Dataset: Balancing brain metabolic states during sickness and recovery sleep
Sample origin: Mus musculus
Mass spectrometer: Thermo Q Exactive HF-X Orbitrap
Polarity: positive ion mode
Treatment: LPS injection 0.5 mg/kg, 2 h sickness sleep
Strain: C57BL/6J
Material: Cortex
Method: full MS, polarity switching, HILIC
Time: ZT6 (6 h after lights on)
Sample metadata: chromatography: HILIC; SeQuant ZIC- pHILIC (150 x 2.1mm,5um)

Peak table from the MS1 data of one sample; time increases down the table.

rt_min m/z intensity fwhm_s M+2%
9.78 148.072 7.2e5 9 -
9.80 135.101 3.0e6 4 -
9.80 639.072 1.7e6 6 -
9.80 215.102 1.6e6 9 -
9.80 384.150 1.5e6 9 -
9.80 324.059 1.4e6 9 -
9.80 615.154 1.1e6 9 -
9.80 282.118 7.7e5 9 -
9.80 198.076 6.1e5 10 -
9.80 604.000 3.1e5 6 -
9.82 855.065 1.4e6 6 -
9.82 560.090 1.2e6 6 -
9.82 506.014 7.8e5 7 -
9.84 122.081 3.6e6 17 -
9.84 175.083 1.3e6 8 -
9.84 776.083 1.2e6 6 -
9.84 450.018 1.2e6 9 -
9.84 353.062 1.1e6 6 -
9.84 235.092 1.1e6 11 -
9.84 212.100 8.7e5 8 -
9.84 697.101 7.5e5 6 -
9.84 639.124 4.8e5 8 -
9.84 107.007 4.2e5 8 -
9.84 544.456 4.1e5 40 -
9.84 107.009 3.3e5 8 -
9.84 610.183 3.0e5 33 -
9.84 196.080 2.8e5 55 -
9.86 569.055 5.3e6 7 -
9.86 125.071 1.9e6 194 -
9.86 371.036 4.8e5 9 -
9.86 218.110 3.8e5 83 -
9.86 611.011 3.5e5 5 -
9.86 217.082 3.2e5 8 -
9.88 490.073 5.5e6 8 3
9.88 250.093 1.9e6 8 -
9.88 298.096 1.0e6 9 -
9.88 710.074 9.5e5 6 -
9.88 278.124 5.7e5 10 -
9.90 220.004 1.2e6 7 -
9.90 164.008 1.1e6 15 -
9.90 631.092 1.1e6 7 -
9.90 343.012 8.0e5 6 -
9.90 466.020 7.1e5 4 -
9.90 271.105 6.3e5 10 -
9.90 213.095 5.7e5 67 -
9.92 353.114 1.2e6 8 -
9.92 212.090 8.2e5 8 -
9.92 214.099 7.8e5 98 -
9.92 212.120 6.9e5 34 -
9.92 180.087 4.3e5 10 -
9.93 424.064 5.4e6 7 -
9.93 565.083 1.4e6 7 -
9.93 305.027 7.5e5 9 -
9.93 422.978 6.7e5 6 -
9.93 600.028 3.9e5 7 -
9.93 706.102 3.8e5 6 -
9.93 231.026 2.7e5 10 -
9.93 200.076 2.7e5 11 -
9.95 148.060 3.2e6 19 -
9.95 143.030 1.9e6 10 -
9.95 247.129 1.9e6 7 -
9.95 589.029 7.7e5 6 -
9.95 221.077 5.8e5 13 -
9.95 212.071 5.8e5 13 -
9.95 459.009 5.0e5 10 -
9.95 687.005 3.9e5 7 -
9.95 448.010 3.2e5 6 -
9.95 299.970 2.8e5 7 -
9.97 135.101 2.8e6 8 -
9.97 545.986 1.9e6 6 -
9.97 643.963 3.1e5 7 -
9.99 502.944 3.1e6 7 -
9.99 88.112 1.3e6 100 -
9.99 379.936 5.7e5 17 -
10.01 459.902 5.1e6 11 3
10.01 128.107 3.6e6 12 -
10.01 317.990 1.2e6 15 -
10.01 144.982 1.1e6 82 -
10.01 465.078 5.6e5 9 -
10.01 443.942 3.9e5 10 -
10.01 240.003 3.4e5 9 -
10.03 142.029 5.4e5 8 -
10.03 248.087 4.6e5 12 -
10.05 140.011 4.2e6 9 -
10.05 116.011 1.7e6 10 -
10.05 335.073 1.5e6 9 -
10.05 679.801 3.0e5 9 -
10.06 338.076 3.5e6 9 -
10.06 193.998 2.1e6 10 -
10.06 81.033 1.4e6 9 -
10.06 97.028 1.1e6 9 -
10.06 181.071 5.5e5 8 -
10.06 127.039 5.4e5 10 -
10.06 120.966 4.0e5 12 -
10.06 294.937 3.0e5 8 -
10.08 233.113 4.8e6 3 -
10.08 274.948 9.4e5 12 -
10.08 400.900 8.8e5 9 -
10.08 212.090 7.2e5 23 -
10.08 514.837 4.0e5 10 -
10.08 400.970 3.1e5 8 -
10.08 399.904 2.8e5 9 -
10.08 636.759 2.8e5 9 -
10.10 135.102 3.0e6 9 -
10.10 438.842 6.2e5 11 -
10.10 433.887 4.4e5 11 -
10.10 556.793 3.6e5 10 -
10.10 215.094 3.3e5 54 -
10.10 599.835 3.1e5 12 -
10.12 203.053 3.4e6 10 -
10.12 336.894 2.0e6 12 -
10.12 437.133 1.1e6 8 -
10.12 212.089 6.4e5 32 -
10.12 383.116 5.6e5 8 -
10.12 439.912 3.7e5 13 -
10.12 414.884 3.5e5 13 -
10.12 205.082 3.5e5 8 -
10.12 481.884 3.0e5 12 -
10.12 198.076 3.0e5 10 -
10.12 353.920 2.9e5 8 -
10.14 193.998 2.5e6 6 -
10.14 216.087 1.6e6 8 -
10.14 244.079 6.0e5 8 -
10.14 494.847 4.6e5 11 -
10.14 654.770 4.0e5 9 -
10.14 540.833 2.8e5 9 -
10.16 194.085 5.0e6 7 -
10.16 256.928 9.5e5 20 -
10.16 402.056 5.3e5 8 -
10.16 316.904 5.2e5 26 -
10.16 212.069 4.9e5 15 -
10.16 382.959 2.8e5 7 -
10.18 278.063 5.7e5 9 -
10.20 109.028 1.9e6 13 -
10.20 285.121 1.2e6 15 -
10.20 283.019 8.0e5 8 -
10.20 152.055 3.4e5 8 -
10.21 144.102 3.1e6 8 -
10.21 86.060 1.5e6 12 -
10.21 562.154 1.3e6 8 -
10.21 84.081 5.3e5 8 -
10.21 482.198 4.2e5 10 -
10.21 484.116 2.8e5 10 -
10.23 112.051 3.5e6 9 -
10.23 128.107 3.1e6 16 -
10.23 193.998 2.5e6 4 -
10.23 588.086 4.4e5 8 -
10.25 324.059 5.8e6 9 -
10.25 122.081 3.4e6 24 -
10.25 346.041 8.7e5 9 -
10.25 623.031 4.5e5 8 -
10.25 469.049 4.2e5 9 -
10.27 268.102 1.3e6 9 -
10.27 219.134 5.7e5 8 -
10.29 165.088 5.6e6 16 -
10.29 134.027 3.3e5 10 -
10.33 191.066 1.3e6 9 -
10.35 135.102 2.8e6 15 -
10.35 243.026 2.0e6 10 -
10.35 261.037 8.9e5 9 -
10.35 219.005 8.9e5 8 -
10.35 313.029 3.2e5 8 -
10.35 225.016 2.8e5 8 -
10.36 176.962 1.8e6 19 -
10.36 237.016 5.4e5 8 -
10.36 193.988 2.8e5 20 -
10.38 303.047 1.8e6 8 -
10.38 343.040 3.8e5 7 -
10.40 273.037 4.1e5 11 -
10.42 194.085 5.0e6 7 -
10.42 426.991 6.6e5 8 -
10.42 502.986 5.9e5 8 -
10.42 212.102 5.0e5 8 -
10.42 665.039 4.5e5 8 -
10.44 584.088 2.8e6 9 5
10.44 132.102 2.1e6 11 -
10.44 580.973 1.0e6 8 -
10.44 97.028 1.0e6 9 -
10.44 516.425 9.4e5 127 -
10.44 589.044 9.1e5 8 -
10.44 338.341 6.8e5 56 -
10.44 422.036 6.5e5 16 -
10.44 809.011 3.7e5 6 -
10.46 172.097 2.7e5 80 -
10.48 239.139 3.4e6 393 -
10.48 136.062 1.9e6 318 -
10.48 262.050 4.0e5 27 -
10.50 291.130 3.2e6 8 -
10.52 529.985 9.3e5 10 -
10.52 346.126 7.5e5 8 -
10.52 683.966 4.6e5 9 -
10.53 427.095 1.2e6 9 -
10.53 871.060 1.1e6 7 -
10.53 529.972 1.0e6 10 -
10.53 768.067 3.1e5 8 -
10.55 153.041 3.5e5 10 -
10.55 570.998 2.9e5 9 -
10.55 302.059 2.7e5 10 -
10.57 165.088 3.4e6 12 -
10.57 128.107 3.3e6 19 -
10.57 727.123 2.4e6 8 -
10.57 522.008 4.3e5 10 -
10.57 91.015 3.7e5 9 -
10.57 220.182 3.2e5 82 -
10.59 386.047 2.2e6 11 -
10.59 540.029 1.7e6 9 -
10.59 442.042 6.5e5 10 -
10.59 538.083 5.9e5 8 -
10.59 365.062 5.7e5 9 -
10.59 562.011 4.9e5 9 -
10.59 581.986 2.9e5 9 -
10.61 212.090 5.0e5 16 -
10.61 402.021 3.4e5 11 -
10.65 122.081 3.5e6 28 -
10.65 242.642 1.6e6 10 -
10.65 624.094 4.1e5 7 -
10.65 234.077 3.9e5 38 -
10.67 243.074 1.7e6 11 -
10.67 243.026 9.0e5 8 -
10.67 128.071 3.1e5 11 -
10.67 320.108 3.1e5 8 -
10.69 283.019 3.4e6 7 -
10.69 225.016 2.7e6 7 -
10.69 127.039 2.5e6 8 -
10.69 207.005 1.3e6 7 -
10.69 744.082 6.1e5 9 -
10.69 372.544 5.3e5 8 -
10.69 298.993 4.1e5 7 -
10.70 98.984 4.7e6 11 -
10.70 278.063 4.1e6 8 -
10.70 521.066 2.0e6 6 -
10.70 543.048 4.8e5 6 -
10.70 109.028 4.7e5 8 -
10.70 364.100 3.4e5 7 -
10.72 205.118 6.1e5 10 -
10.72 339.014 5.9e5 6 -
10.72 205.003 5.4e5 7 -
10.72 375.114 4.8e5 8 -
10.72 458.982 4.6e5 7 -
10.72 478.957 3.3e5 7 -
10.74 327.079 4.7e6 5 -
10.74 437.000 2.5e6 8 -
10.74 263.087 2.4e6 7 -
10.74 408.161 1.5e6 6 -
10.74 343.053 1.1e6 3 -
10.74 236.938 3.7e5 9 -
10.76 198.953 2.9e6 11 -
10.76 552.844 1.6e6 4 -
10.76 374.917 1.1e6 6 -
10.76 394.891 7.5e5 4 -
10.76 254.948 5.1e5 7 -
10.76 612.965 4.7e5 6 -
10.76 212.090 4.4e5 6 -
10.76 710.076 3.8e5 11 -
10.76 214.927 2.8e5 5 -
10.78 84.044 3.8e6 8 -
10.78 287.087 1.7e6 7 -
10.78 102.055 1.1e6 9 -
10.78 710.220 5.6e5 4 -
10.78 76.273 5.3e5 7 -
10.78 550.880 5.3e5 8 -
10.78 241.082 4.5e5 8 -
10.78 269.076 4.4e5 7 -
10.78 76.274 4.0e5 7 -
10.78 245.077 3.8e5 6 -
10.78 306.095 3.8e5 7 -
10.78 404.025 3.0e5 4 -
10.80 276.196 6.6e5 383 -
10.80 249.072 3.6e5 6 -
10.80 193.987 3.5e5 10 -
10.80 136.039 2.8e5 6 -
10.82 193.990 1.3e6 14 -
10.82 187.000 6.7e5 8 -
10.82 195.123 4.7e5 8 -
10.82 119.085 4.0e5 53 -
10.84 176.981 1.7e6 9 -
10.84 621.317 7.3e5 4 -
10.84 123.040 6.5e5 51 -
10.84 200.991 6.2e5 11 -
10.84 259.975 4.1e5 17 -
10.84 585.816 3.5e5 6 -
10.84 164.067 3.5e5 36 -
10.84 78.994 2.9e5 7 -
10.85 374.904 3.2e6 14 19
10.85 239.967 2.8e6 16 17
10.85 257.977 2.8e6 17 -
10.85 194.982 2.1e6 13 -
10.85 95.997 2.0e6 17 -
10.85 726.831 1.9e6 11 -
10.85 392.915 1.4e6 13 -
10.85 902.796 6.5e5 12 -
10.85 140.950 4.2e5 17 -
10.85 78.316 4.1e5 12 -
10.85 95.995 4.0e5 19 -
10.85 417.928 3.8e5 11 -
10.85 414.848 3.0e5 12 -
10.85 153.127 2.9e5 10 -
10.87 550.868 5.8e6 11 11
10.87 88.232 5.5e6 13 -
10.87 88.233 4.2e6 13 -
10.87 415.931 2.8e6 13 -
10.87 140.011 1.6e6 18 -
10.87 194.995 1.5e6 19 -
10.87 545.925 1.1e6 12 -
10.87 132.223 6.9e5 12 -
10.87 97.005 6.4e5 12 -
10.87 132.224 6.2e5 12 -
10.87 314.944 5.8e5 13 -
10.87 218.024 4.3e5 18 -
10.87 238.945 3.9e5 9 -
10.87 78.317 3.8e5 9 -
10.87 217.972 2.7e5 22 -
10.89 194.006 1.4e6 13 -
10.89 91.054 1.2e6 404 -
10.89 709.790 1.0e6 8 -
10.89 177.658 8.2e5 14 -
10.89 176.289 7.6e5 8 -
10.89 721.888 7.4e5 10 -
10.89 710.076 6.7e5 11 -
10.89 354.871 5.5e5 10 -
10.89 351.015 4.4e5 13 -
10.89 78.994 4.0e5 10 -
10.89 194.786 3.3e5 12 -
10.91 176.975 5.2e6 17 -
10.91 352.884 1.9e6 12 -
10.91 238.038 1.1e6 8 -
10.91 177.014 9.9e5 11 -
10.91 352.877 8.9e5 16 -
10.91 193.988 8.8e5 8 -
10.91 194.009 6.0e5 6 -
10.91 410.946 5.8e5 9 -
10.91 193.982 5.0e5 16 -
10.91 212.071 4.2e5 59 -
10.91 194.014 4.2e5 21 -
10.91 97.065 3.7e5 14 -
10.91 408.855 3.4e5 10 -
10.91 89.071 2.7e5 19 -
10.93 193.993 3.3e6 16 -
10.93 194.020 2.6e6 17 -
10.93 176.958 1.3e6 11 -
10.93 176.982 1.2e6 12 -
10.93 393.920 1.1e6 9 -
10.93 282.991 9.6e5 26 -
10.93 308.081 8.9e5 6 -
10.93 315.941 7.4e5 19 -
10.93 291.082 5.6e5 8 -
10.93 882.830 5.0e5 10 -
10.93 193.983 4.4e5 16 -
10.93 148.097 4.0e5 39 -
10.93 352.900 3.6e5 12 -
10.93 158.956 3.5e5 12 -
10.93 172.116 3.4e5 10 -
10.93 80.973 3.1e5 13 -
10.95 376.893 2.4e6 22 -
10.95 352.945 2.1e6 17 -
10.95 552.856 1.9e6 17 -
10.95 176.964 1.9e6 12 -
10.95 613.158 1.2e6 9 -
10.95 176.961 1.1e6 20 -
10.95 281.994 9.5e5 16 -
10.95 352.914 7.4e5 13 -
10.95 904.786 4.3e5 13 -
10.95 165.113 3.3e5 14 -
10.96 176.957 1.2e6 18 -
10.96 728.821 6.7e5 12 -
10.96 277.103 5.7e5 6 -
10.96 90.055 3.2e5 12 -
10.98 176.991 5.1e6 10 -
10.98 709.934 6.7e5 47 -
10.98 146.980 5.3e5 26 -
10.98 538.162 3.5e5 11 -
11.00 148.060 4.2e6 4 -
11.00 193.977 2.1e6 25 -
11.00 710.220 8.0e5 12 -
11.00 109.076 4.3e5 20 -
11.00 159.065 3.7e5 114 -
11.00 120.065 3.7e5 17 -
11.00 258.110 2.8e5 17 -
11.02 176.289 5.4e5 4 -
11.02 621.694 5.2e5 25 -
11.02 212.089 5.1e5 13 -
11.02 90.091 3.7e5 139 -
11.06 260.197 3.8e6 12 -
11.06 714.641 7.6e5 20 -
11.06 240.142 4.3e5 23 -
11.06 107.085 3.2e5 19 -
11.08 176.967 3.6e6 21 -
11.08 124.087 2.7e6 94 -
11.08 126.103 1.4e6 13 -
11.09 263.087 1.1e6 9 -
11.09 259.966 5.6e5 69 -
11.11 621.192 7.0e5 22 -
11.11 249.072 6.5e5 8 -
11.11 195.123 4.2e5 18 -
11.11 176.929 3.7e5 15 -
11.11 171.149 3.7e5 12 -
11.11 176.944 2.8e5 11 -
11.13 714.892 4.7e5 16 -
11.15 194.001 3.7e6 4 -
11.15 176.992 1.8e6 4 -
